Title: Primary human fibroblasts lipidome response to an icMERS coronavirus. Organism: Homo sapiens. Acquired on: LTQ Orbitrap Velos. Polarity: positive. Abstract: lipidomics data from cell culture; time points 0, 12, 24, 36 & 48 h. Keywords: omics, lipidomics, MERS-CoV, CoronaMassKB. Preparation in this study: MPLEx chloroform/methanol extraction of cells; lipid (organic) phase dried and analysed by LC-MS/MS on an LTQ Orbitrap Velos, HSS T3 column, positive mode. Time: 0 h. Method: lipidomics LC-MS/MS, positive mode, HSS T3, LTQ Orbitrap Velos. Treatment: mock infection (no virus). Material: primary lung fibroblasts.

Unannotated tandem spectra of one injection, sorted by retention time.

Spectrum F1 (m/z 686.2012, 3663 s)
strong (>30%): 149.045 221.085 225.043 341.018 342.018 343.016 355.071 356.071 357.068 359.029 360.029 361.026 429.089 431.088

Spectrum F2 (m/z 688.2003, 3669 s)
strong (>30%): 149.045 221.085 225.043 341.017 342.018 343.015 344.016 345.014 357.068 359.033 360.029 361.026 362.026 363.024

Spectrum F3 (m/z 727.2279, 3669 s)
strong (>30%): 667.736 668.729 683.780 684.738
medium (5-30%): 163.997 414.400 602.611 603.707 628.846 669.850 670.824 683.174 708.782 710.069

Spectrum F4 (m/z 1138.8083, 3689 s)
strong (>30%): 633.804 1120.948
medium (5-30%): 632.818 634.788 958.893 976.945
weak (<5%): 264.271 616.899 651.808 652.757 795.821 796.847 958.125 976.169

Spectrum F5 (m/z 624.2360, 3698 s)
strong (>30%): 149.045 221.085 225.043 239.095 295.103
medium (5-30%): 147.066 167.056 207.033 281.051 299.062 313.114 355.070 369.122
weak (<5%): 209.012

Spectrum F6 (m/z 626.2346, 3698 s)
strong (>30%): 149.045 221.085 223.081 225.043 227.039 239.095
medium (5-30%): 222.085 226.043 241.092 281.051 295.103 297.100 299.062 301.059

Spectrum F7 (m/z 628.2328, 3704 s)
strong (>30%): 341.339 611.097
medium (5-30%): 221.080 222.063 223.092 269.235 287.257 295.073 296.134 297.119 342.353 371.165 372.174 373.169

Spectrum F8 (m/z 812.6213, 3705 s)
strong (>30%): 184.061 752.737
medium (5-30%): 628.709 629.721 751.848 753.686
weak (<5%): 185.040 606.789 627.723 793.847 794.854

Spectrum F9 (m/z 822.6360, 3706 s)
strong (>30%): 184.056 763.751
medium (5-30%): 639.739 681.702 762.774
weak (<5%): 185.075 510.574 680.439 804.935

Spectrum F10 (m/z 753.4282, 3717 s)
strong (>30%): 392.328 393.300 628.658 629.637 709.601 710.605
medium (5-30%): 361.350 414.378 606.578 612.728 627.955 694.654 734.715 735.663

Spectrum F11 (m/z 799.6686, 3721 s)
strong (>30%): 184.020
medium (5-30%): 185.007 658.712 739.670 781.802
weak (<5%): 185.978 657.697 740.624

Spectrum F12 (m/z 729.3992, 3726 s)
strong (>30%): 340.315 342.065 351.405 670.646 683.884 711.688 712.621
medium (5-30%): 342.996 505.674 639.519 669.697 685.634 686.788 710.511

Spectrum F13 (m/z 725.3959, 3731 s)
strong (>30%): 351.382 708.329
medium (5-30%): 333.377 340.110
weak (<5%): 139.039 237.277 249.299 601.632 706.916

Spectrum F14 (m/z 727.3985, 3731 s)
strong (>30%): 351.391 710.329
medium (5-30%): 340.086 340.981 342.083 454.513 552.558 709.082
weak (<5%): 138.107 154.140 165.090 453.491 603.692 695.875

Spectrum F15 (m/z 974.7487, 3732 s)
strong (>30%): 184.074 266.989
medium (5-30%): 224.980 265.989 470.981 546.206
weak (<5%): 111.078 214.794 261.858 290.892 466.549 528.253 746.590 759.607

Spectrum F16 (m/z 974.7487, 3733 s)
strong (>30%): 632.786 956.874
medium (5-30%): 650.803
weak (<5%): 614.881 794.942 810.808 811.984 812.884 832.883 834.816 889.821 915.014 931.127

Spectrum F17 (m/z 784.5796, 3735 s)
strong (>30%): 725.647
medium (5-30%): 184.009 601.634 643.744 724.680
weak (<5%): 483.500 511.514 579.656 600.688 642.720 723.712 749.781 766.760

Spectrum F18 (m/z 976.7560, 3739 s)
strong (>30%): 958.848
medium (5-30%): 632.663 633.749 634.747 652.565
weak (<5%): 615.605 635.430 668.754 795.617 796.899 811.847 814.833 911.790 959.702

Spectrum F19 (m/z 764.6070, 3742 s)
strong (>30%): 184.054
medium (5-30%): 185.011 186.014
weak (<5%): 525.556 579.750 639.781 640.809 745.857 746.844

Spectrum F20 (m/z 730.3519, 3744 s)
strong (>30%): 392.328 393.326
medium (5-30%): 183.995 339.323 340.304 712.966 713.768
weak (<5%): 295.359 364.373 365.413 590.722 671.733 675.653 714.753

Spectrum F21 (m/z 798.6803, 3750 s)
strong (>30%): 183.996 657.717 739.639 780.787
medium (5-30%): 184.996 618.764 636.715 738.716 754.740 755.658 780.068
weak (<5%): 615.671 656.675 740.691

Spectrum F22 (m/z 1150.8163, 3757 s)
strong (>30%): 576.470 757.808 1090.849 1091.804 1127.262 1132.056 1133.050
medium (5-30%): 584.389 597.641 788.722 852.396 894.607 928.974 1104.218

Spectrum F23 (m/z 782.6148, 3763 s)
strong (>30%): 146.982 184.074 391.321 599.500
medium (5-30%): 392.292 419.352 577.518 641.587 723.491
weak (<5%): 95.085 109.101 294.315 363.289 390.309

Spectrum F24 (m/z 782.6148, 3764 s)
strong (>30%): 391.386 392.385 641.708 723.647
medium (5-30%): 184.044 599.657 722.738 764.771
weak (<5%): 294.357 364.405 390.461 393.383 419.438 420.445

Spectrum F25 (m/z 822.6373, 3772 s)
strong (>30%): 184.002 763.717
medium (5-30%): 639.632 681.698 762.744 779.634
weak (<5%): 184.946 504.531 510.497 642.794 667.791 679.963 804.842

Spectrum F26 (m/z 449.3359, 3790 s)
strong (>30%): 95.085 97.101 109.101 121.101 123.117 137.133 146.155 149.024 150.027 150.112 151.030 235.090 249.288 363.443

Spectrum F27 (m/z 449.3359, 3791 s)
strong (>30%): 141.063 142.096 290.296 291.201 431.517
medium (5-30%): 85.058 99.098 289.278 307.283 308.282 309.333 365.444 413.474 432.479

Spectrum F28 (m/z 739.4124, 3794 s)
strong (>30%): 365.386
medium (5-30%): 339.964 347.367 370.458 721.799 722.470
weak (<5%): 277.285 399.368 608.814 614.640 615.598 679.705 680.595 720.593

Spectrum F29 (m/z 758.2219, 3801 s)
strong (>30%): 149.045 221.084 225.043 281.051 299.062 341.018 355.070 359.029 415.037
medium (5-30%): 184.073 239.095 285.010 344.977 429.089

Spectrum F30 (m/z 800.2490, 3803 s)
strong (>30%): 183.998 659.768
medium (5-30%): 781.750 782.849
weak (<5%): 185.001 616.997 617.763 658.419 740.686 741.727 757.432

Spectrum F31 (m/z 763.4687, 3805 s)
strong (>30%): 184.073
medium (5-30%): 185.077
weak (<5%): 125.000 149.045 151.041 186.078 223.083 283.049 284.050 301.059 343.017 345.014 361.028 419.033

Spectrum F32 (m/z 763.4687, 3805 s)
strong (>30%): 184.015
medium (5-30%): 185.005 283.044 284.081 285.033 390.452 407.489 505.230 506.198 507.212 508.172 509.190 747.585
weak (<5%): 746.748

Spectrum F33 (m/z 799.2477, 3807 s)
strong (>30%): 183.995
medium (5-30%): 185.040 264.273 265.235 266.273 616.784 617.760 618.731 636.807 739.588 781.866
weak (<5%): 615.862 635.729 657.894

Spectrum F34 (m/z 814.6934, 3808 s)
strong (>30%): 184.032 796.828
medium (5-30%): 185.076 634.781 796.031
weak (<5%): 629.747 632.795 633.824 652.092 652.897 673.842 754.784 794.939

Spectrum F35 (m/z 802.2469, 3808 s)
strong (>30%): 184.055 660.785
medium (5-30%): 185.018 661.808 759.738 783.988 784.924
weak (<5%): 617.753 659.790 677.836 742.840 743.809 758.948 783.313

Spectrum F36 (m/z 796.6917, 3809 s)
strong (>30%): 264.269 265.272
medium (5-30%): 184.074 252.269 253.273 266.275 282.280 283.283 615.628 616.633 617.644 633.638 796.698
weak (<5%): 603.628

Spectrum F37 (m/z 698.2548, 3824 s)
strong (>30%): 149.045 221.084 225.043 239.095 281.051 295.103 299.062
medium (5-30%): 147.066 167.055 207.032 355.070 369.122
weak (<5%): 209.012 313.114

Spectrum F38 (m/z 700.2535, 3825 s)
strong (>30%): 149.045 221.084 222.085 223.081 225.043 239.095 299.062
medium (5-30%): 226.043 227.039 281.051 283.048 295.103 297.101 301.059

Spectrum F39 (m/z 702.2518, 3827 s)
strong (>30%): 149.045 151.042 221.084 222.085 223.081 225.043 226.043 227.039 239.095 241.092 283.049 297.101 301.059
medium (5-30%): 299.062

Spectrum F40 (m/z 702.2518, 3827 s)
strong (>30%): 221.010 223.026 295.068 296.088 297.044 371.115 372.107 373.123 685.187
medium (5-30%): 222.037 298.104 299.058 369.226 370.156

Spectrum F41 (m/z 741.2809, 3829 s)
strong (>30%): 681.729 682.720 684.026 723.819
medium (5-30%): 372.453 467.513 475.451 501.987 571.672 609.771 680.946 722.781 724.811 731.733

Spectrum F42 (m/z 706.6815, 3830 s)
strong (>30%): 184.056 580.480 630.731 648.774 688.853
medium (5-30%): 407.387 409.389 565.698 579.481 601.749 650.810 671.920 687.986 689.719

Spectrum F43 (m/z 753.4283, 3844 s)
strong (>30%): 361.394 379.392
medium (5-30%): 340.024 735.796 736.472
weak (<5%): 263.259 265.214 380.423 392.321 393.427 628.681 697.597 733.995 734.867

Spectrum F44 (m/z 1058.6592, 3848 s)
strong (>30%): 431.440 448.489 578.743 605.823 606.810 770.634 826.071 998.344 999.158 1020.904 1023.175 1027.303 1040.367 1041.048

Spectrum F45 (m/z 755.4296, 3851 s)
strong (>30%): 340.220 342.179 738.484
medium (5-30%): 267.296 341.153 378.875 695.703 737.180
weak (<5%): 139.153 209.261 221.080 453.830 657.053 735.162

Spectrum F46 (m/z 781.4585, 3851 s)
strong (>30%): 146.982 184.073
medium (5-30%): 120.966 164.008 185.077 389.306 390.309 404.306 413.314 575.501 597.483 598.542 737.547 738.548

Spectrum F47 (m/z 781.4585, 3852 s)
strong (>30%): 392.329 393.395 721.558 722.629 737.658
medium (5-30%): 184.074 389.289 390.393 420.422 597.652 640.755 738.721 762.788 763.730

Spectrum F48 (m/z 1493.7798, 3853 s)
strong (>30%): 760.621 802.976 818.913 869.089 871.662 897.635 930.660 965.821 1275.477 1363.521 1450.894 1493.796
medium (5-30%): 758.879 1476.008

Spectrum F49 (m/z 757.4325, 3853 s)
strong (>30%): 381.433 697.697 698.716 739.915 740.629
medium (5-30%): 184.025 342.206 362.429 382.378 551.605 573.627 640.869 700.050 738.896

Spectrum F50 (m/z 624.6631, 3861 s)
strong (>30%): 606.795
medium (5-30%): 607.788
weak (<5%): 284.336 588.804

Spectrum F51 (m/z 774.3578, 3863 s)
strong (>30%): 184.023 633.863
medium (5-30%): 185.000 632.816 650.751 731.657 755.874 756.869
weak (<5%): 390.430 490.597 649.787 713.841 714.878 737.932

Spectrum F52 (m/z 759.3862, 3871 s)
strong (>30%): 184.003 420.357 741.783
medium (5-30%): 185.058 339.325 364.363 392.402 393.362 421.388 504.206 605.761 635.628 699.731 740.839

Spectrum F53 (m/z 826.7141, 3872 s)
strong (>30%): 685.770 767.732
medium (5-30%): 184.065 185.133 808.867
weak (<5%): 505.654 523.767 525.856 641.833 643.725 646.929 686.534 768.760 818.137

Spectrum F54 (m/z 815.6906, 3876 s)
strong (>30%): 184.012
medium (5-30%): 184.987 797.826
weak (<5%): 185.968 674.854 797.003

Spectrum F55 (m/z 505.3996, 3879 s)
strong (>30%): 487.583
medium (5-30%): 109.087 123.112 151.105 193.197 445.305 447.523 469.555 497.132
weak (<5%): 165.200 351.432 393.393 446.842 475.360

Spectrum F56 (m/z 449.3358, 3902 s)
strong (>30%): 141.124 142.165 290.201 291.159 431.460
medium (5-30%): 86.096 143.120 289.312 308.258 309.276 419.801 432.434 433.243 440.834

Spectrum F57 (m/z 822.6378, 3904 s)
strong (>30%): 292.347 642.777
medium (5-30%): 184.040 264.279 644.846 660.807 763.737
weak (<5%): 472.555 630.793 681.788 762.951 805.051

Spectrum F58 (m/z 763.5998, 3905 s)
strong (>30%): 184.027
medium (5-30%): 185.011 578.685 745.832
weak (<5%): 186.086 525.615 577.650 639.810 703.944 744.836 747.014 747.680

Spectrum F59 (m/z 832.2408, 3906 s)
strong (>30%): 149.045 221.085 281.051 299.062 355.070
medium (5-30%): 225.043 239.095 266.999 285.010 341.018 344.977 359.029 400.985 415.037

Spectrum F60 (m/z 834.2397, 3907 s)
strong (>30%): 149.045 221.084 281.051 285.010 299.062 355.070 356.070 357.068
medium (5-30%): 225.043 239.095 341.017 359.029 415.037 417.035

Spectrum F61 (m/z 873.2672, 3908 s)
strong (>30%): 184.066 813.663 814.776 854.994
medium (5-30%): 492.520 591.509 599.755 687.770 688.695 741.922 812.714 815.640 831.072 855.873

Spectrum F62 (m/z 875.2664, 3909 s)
strong (>30%): 637.432 733.787 734.746 816.763 831.791 832.800
medium (5-30%): 184.031 639.573 689.842 690.793 814.702 815.800 856.812 857.914

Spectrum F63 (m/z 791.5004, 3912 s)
strong (>30%): 184.073
medium (5-30%): 185.077 186.078 322.014
weak (<5%): 95.085 97.101 109.101 111.117 123.117 125.000 606.554

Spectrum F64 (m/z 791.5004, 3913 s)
strong (>30%): 184.007 417.477 435.476
medium (5-30%): 185.004 186.009 322.007 605.685 606.673 772.860 773.994 774.625
weak (<5%): 649.618 731.489 761.667

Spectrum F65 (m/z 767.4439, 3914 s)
strong (>30%): 375.444 393.440 749.899
medium (5-30%): 184.007 340.147 626.706 707.750 708.758 710.731 711.744 749.172 750.585
weak (<5%): 625.761 724.803

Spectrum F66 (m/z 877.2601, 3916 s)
strong (>30%): 184.073
medium (5-30%): 104.107 120.965 164.009 185.078 251.094 713.646 735.629 736.628
weak (<5%): 103.983 418.817 639.372 676.515 681.333

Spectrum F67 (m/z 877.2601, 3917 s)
strong (>30%): 639.613 735.778 736.882 817.779 818.741 833.769
medium (5-30%): 637.586 638.649 641.610 693.900 694.694 834.840 859.090 860.082

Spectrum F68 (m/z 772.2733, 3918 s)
strong (>30%): 149.045 221.085 225.043 239.095 281.051 299.062
medium (5-30%): 147.066 167.056 184.073 207.032 295.103 355.070 369.122
weak (<5%): 209.012

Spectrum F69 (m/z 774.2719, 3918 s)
strong (>30%): 149.045 184.073 221.084 225.043 239.095 281.051
medium (5-30%): 222.085 223.081 226.043 227.039 283.048 295.103 299.062 301.059

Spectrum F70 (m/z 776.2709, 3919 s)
strong (>30%): 149.045 184.073 221.085 222.085 223.081 225.043 227.040 652.601
medium (5-30%): 226.043 239.095 241.091 283.048 299.062 301.059

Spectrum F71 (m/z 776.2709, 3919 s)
strong (>30%): 221.023 222.049 223.068 296.115 297.075 369.111 370.166 371.136 373.187 652.699 759.154
medium (5-30%): 183.992 295.115 372.135

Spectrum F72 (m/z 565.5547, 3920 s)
strong (>30%): 253.214 291.271 297.329 309.291 537.780 547.595
medium (5-30%): 127.070 169.063 183.146 239.195 281.231 536.738 546.699 548.573

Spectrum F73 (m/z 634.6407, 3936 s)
strong (>30%): 264.269 265.272
medium (5-30%): 252.269 253.273 266.275 282.280 283.283 284.286
weak (<5%): 95.085 254.276 368.389 369.392 615.627 616.632

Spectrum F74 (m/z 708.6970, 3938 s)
strong (>30%): 409.340 632.725 650.739 663.613
medium (5-30%): 407.483 411.357 603.646 645.581 651.658 652.609 662.969 673.816 690.820 691.779

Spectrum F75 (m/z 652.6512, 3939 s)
strong (>30%): 133.891 264.268 265.271 297.278 311.291 410.805 437.920 489.081 533.404 537.531 548.551 548.653 604.724 634.699

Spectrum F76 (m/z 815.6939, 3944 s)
strong (>30%): 184.013
medium (5-30%): 185.003 186.012 797.861
weak (<5%): 756.039 797.093

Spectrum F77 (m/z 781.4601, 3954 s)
strong (>30%): 389.431 407.454
medium (5-30%): 340.016 763.863 764.576
weak (<5%): 223.166 263.321 291.359 307.355 319.398 405.907 424.481 762.631

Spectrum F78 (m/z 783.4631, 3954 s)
strong (>30%): 146.982 184.073 599.498
medium (5-30%): 95.085 205.027 283.335 341.996 445.673 462.954 577.519 578.522 600.500 723.490 724.493

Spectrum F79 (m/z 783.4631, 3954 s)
strong (>30%): 723.671 724.689 766.557
medium (5-30%): 184.056 340.057 341.071 342.174 599.669 600.659 764.689 765.697
weak (<5%): 291.338 406.166 727.031

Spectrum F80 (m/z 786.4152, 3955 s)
strong (>30%): 183.975
medium (5-30%): 726.661 727.640 767.920
weak (<5%): 185.083 392.465 408.446 601.784 602.704 645.793 662.734 699.757 725.834 768.885

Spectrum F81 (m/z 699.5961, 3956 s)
strong (>30%): 357.326 429.378 681.653
medium (5-30%): 269.267 375.306
weak (<5%): 385.378 411.344 447.453

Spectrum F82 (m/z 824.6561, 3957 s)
strong (>30%): 183.975 765.753
medium (5-30%): 641.754 683.680 764.645 781.749
weak (<5%): 184.871 510.513 537.716 551.574 619.752 644.835 661.887 806.916

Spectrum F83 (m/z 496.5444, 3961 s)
strong (>30%): 478.706
medium (5-30%): 240.284 479.675

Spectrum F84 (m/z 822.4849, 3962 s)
strong (>30%): 183.997 763.667
medium (5-30%): 639.708 642.745 762.735 804.908
weak (<5%): 462.553 523.582 526.541 554.512 637.761 660.927 681.850 803.996

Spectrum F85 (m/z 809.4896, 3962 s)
strong (>30%): 184.073 626.584 750.578
medium (5-30%): 146.982 625.515
weak (<5%): 125.000 185.077 426.821 586.593 603.532 604.546 749.501

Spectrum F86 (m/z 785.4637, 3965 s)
strong (>30%): 184.044 725.620 726.752 767.875
medium (5-30%): 342.153 391.473 601.671 602.904 661.831 766.959 768.769
weak (<5%): 446.482 639.805 727.931

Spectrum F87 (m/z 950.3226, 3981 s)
strong (>30%): 184.073 221.084 223.064 225.043 251.095
medium (5-30%): 146.982 149.045 207.033 209.011 239.095 281.051 299.062 355.068
weak (<5%): 185.076

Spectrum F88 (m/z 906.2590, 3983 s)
strong (>30%): 149.045 221.085 225.043 281.051 299.062 341.018 355.070 359.029 429.089
medium (5-30%): 239.095 266.999 285.010 400.985 415.037

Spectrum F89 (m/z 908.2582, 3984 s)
strong (>30%): 149.045 221.085 225.043 239.095 281.051 285.010 299.062 341.018 343.016 355.070 356.070 357.067 359.029 361.026

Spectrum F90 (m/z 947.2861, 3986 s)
strong (>30%): 184.073
medium (5-30%): 104.106 112.041 146.982 199.875 306.009 321.665 347.764 384.926 519.562 571.326 610.725 678.621 802.623

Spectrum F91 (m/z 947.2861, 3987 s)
strong (>30%): 835.786 861.825 862.827 887.819 888.773 928.909 929.989
medium (5-30%): 634.689 810.763 816.502 836.838 886.762 910.983 928.124
